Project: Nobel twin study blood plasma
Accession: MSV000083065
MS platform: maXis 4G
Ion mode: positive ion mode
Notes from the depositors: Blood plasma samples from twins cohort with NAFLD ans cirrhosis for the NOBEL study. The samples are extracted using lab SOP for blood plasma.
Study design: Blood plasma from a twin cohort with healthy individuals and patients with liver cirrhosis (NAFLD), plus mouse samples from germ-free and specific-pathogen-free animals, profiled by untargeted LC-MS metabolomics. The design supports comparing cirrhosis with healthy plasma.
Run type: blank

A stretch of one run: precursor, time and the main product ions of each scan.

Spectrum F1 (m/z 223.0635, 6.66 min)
mz         rel_int
139.983    29
142.979    22
151.073    23
162.037    23
180.989    35
187.030    22
193.122    30
207.032    100
209.008    31
223.065    69

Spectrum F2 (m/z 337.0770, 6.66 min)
mz         rel_int
109.025    6
156.981    6
199.086    9
242.976    8
254.017    9
255.090    6
278.950    9
281.002    6
335.221    9
337.077    100

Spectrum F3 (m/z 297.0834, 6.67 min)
mz         rel_int
135.081    38
151.151    57
248.990    100
265.029    40
267.003    52
279.231    70
280.233    39
281.068    41
282.063    45
283.026    45

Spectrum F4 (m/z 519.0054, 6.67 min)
mz         rel_int
185.043    19
205.038    23
210.918    18
373.999    25
384.249    18
395.483    27
407.810    18
427.944    25
498.490    52
507.500    100

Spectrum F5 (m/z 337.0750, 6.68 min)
mz         rel_int
105.039    15
116.002    16
177.029    18
179.069    14
188.043    17
223.133    17
312.086    15
317.216    17
335.224    14
337.077    100

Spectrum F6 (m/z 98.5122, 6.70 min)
mz         rel_int
78.000     25
81.070     18
87.003     100
96.012     49

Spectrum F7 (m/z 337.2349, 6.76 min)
mz         rel_int
85.101     13
170.073    15
194.930    14
218.072    13
265.095    14
289.162    13
304.153    14
316.028    12
335.222    15
337.235    100

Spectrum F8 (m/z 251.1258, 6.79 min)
mz         rel_int
117.095    15
123.044    12
136.013    21
150.973    11
167.979    14
176.987    12
211.134    12
229.993    17
230.055    12
251.126    100

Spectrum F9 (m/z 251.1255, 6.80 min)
mz         rel_int
179.039    6
192.030    6
195.052    5
197.969    5
201.934    5
209.073    7
209.939    6
235.141    7
245.970    6
251.125    100

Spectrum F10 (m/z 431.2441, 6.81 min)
mz         rel_int
125.020    19
199.078    24
218.051    18
257.062    24
273.064    18
283.140    26
323.001    21
367.077    18
387.271    19
431.242    100

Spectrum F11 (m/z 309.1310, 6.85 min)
mz         rel_int
166.866    21
197.159    19
215.181    16
272.884    20
273.173    16
276.049    23
286.029    16
303.009    13
307.208    46
309.134    100

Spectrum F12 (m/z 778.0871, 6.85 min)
mz         rel_int
207.009    26
265.020    26
423.075    21
693.983    100
694.995    50
709.442    25
716.617    23
735.079    24
736.045    70
778.093    26
